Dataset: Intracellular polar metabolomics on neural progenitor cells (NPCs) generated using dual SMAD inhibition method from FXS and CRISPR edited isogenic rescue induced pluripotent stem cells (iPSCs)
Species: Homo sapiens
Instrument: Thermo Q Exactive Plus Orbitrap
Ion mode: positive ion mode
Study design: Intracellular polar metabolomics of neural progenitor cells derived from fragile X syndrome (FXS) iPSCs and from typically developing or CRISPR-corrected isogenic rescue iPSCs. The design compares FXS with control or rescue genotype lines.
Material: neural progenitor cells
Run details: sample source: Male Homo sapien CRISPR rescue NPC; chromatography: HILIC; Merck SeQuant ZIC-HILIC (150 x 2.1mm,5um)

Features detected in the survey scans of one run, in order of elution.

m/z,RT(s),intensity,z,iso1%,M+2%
206.154,81,3.5e5,1,18,-
118.082,81,1.2e5,-,-,-
71.061,81,5.6e4,-,-,-
122.077,81,5.2e4,-,-,-
138.091,81,5.1e4,-,-,-
137.107,81,4.8e4,-,-,-
128.143,81,4.5e4,-,-,-
153.077,81,4.4e4,-,-,-
115.087,82,7.5e5,-,-,-
136.056,82,7.7e4,-,-,-
230.102,82,6.7e4,-,-,-
184.144,82,5.1e4,-,-,-
203.081,82,4.9e4,-,-,-
233.078,82,4.8e4,-,-,-
360.362,82,4.7e4,-,-,-
208.133,82,4.5e4,-,-,-
104.104,82,4.3e4,-,-,-
235.080,82,4.2e4,-,-,-
353.145,82,4.1e4,-,-,-
373.086,84,6.8e4,-,-,-
237.123,84,5.7e4,-,-,-
195.076,84,5.5e4,-,-,-
222.149,84,5.4e4,-,-,-
180.065,84,4.8e4,-,-,-
208.097,84,4.6e4,-,-,-
233.092,84,4.6e4,-,-,-
206.081,84,4.5e4,-,-,-
283.175,84,4.2e4,-,-,-
141.051,85,6.6e4,-,-,-
157.061,85,5.1e4,-,-,-
319.072,85,4.9e4,-,-,-
196.097,87,5.1e4,-,-,-
180.077,87,3.9e4,-,-,-
136.067,88,7.7e4,-,-,-
240.113,88,6.4e4,-,-,-
124.052,88,6.1e4,-,-,-
222.124,88,5.8e4,-,-,-
171.138,88,5.2e4,-,-,-
178.108,88,4.8e4,-,-,-
155.093,88,3.9e4,-,-,-
